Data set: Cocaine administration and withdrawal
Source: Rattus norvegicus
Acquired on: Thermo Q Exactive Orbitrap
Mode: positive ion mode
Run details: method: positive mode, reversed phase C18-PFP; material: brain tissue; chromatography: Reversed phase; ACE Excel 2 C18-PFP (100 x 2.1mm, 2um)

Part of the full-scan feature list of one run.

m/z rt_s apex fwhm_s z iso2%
274.1 141 4.2e4 2 - -
479.9 141 1.1e5 2 - -
488.1 141 8.7e4 1 - -
571.9 141 8.5e4 3 - -
176.1 141 8.0e4 2 - -
159.1 141 7.8e4 3 - -
306.2 141 7.5e4 2 - -
216.1 141 6.4e4 11 - -
338.2 141 4.8e4 3 - -
639.3 142 8.1e4 2 1 -
244.8 142 7.6e4 2 - -
249.2 142 7.0e4 8 - -
805.4 142 4.5e4 6 - -
444.1 142 4.3e4 4 - -
925.1 142 7.1e4 3 1 -
572.3 142 6.2e4 4 - -
295.2 142 5.1e4 3 - -
510.5 142 4.6e4 2 - -
576.6 143 1.1e5 2 1 -
87.2 143 5.7e4 19 - -
458.1 143 5.4e4 6 1 -
213.9 143 4.0e4 3 - -
720.6 143 8.1e4 3 - -
610.3 143 7.6e4 4 - -
397.7 143 5.1e4 2 - -
144.3 143 4.2e4 9 - -
96.1 143 1.1e5 2 - -
146.2 143 1.0e5 2 - -
440.8 143 8.5e4 2 - -
813.4 143 7.8e4 3 - -
815.7 144 1.1e5 2 1 -
199.1 144 9.6e4 10 - -
698.1 144 6.7e4 5 - -
493.6 144 4.7e4 2 - -
611.0 144 4.6e4 4 - -
976.9 145 7.1e4 3 - -
553.3 145 6.3e4 2 - -
606.5 145 5.3e4 4 - -
319.3 145 4.4e4 3 1 -
454.8 145 8.7e4 2 - -
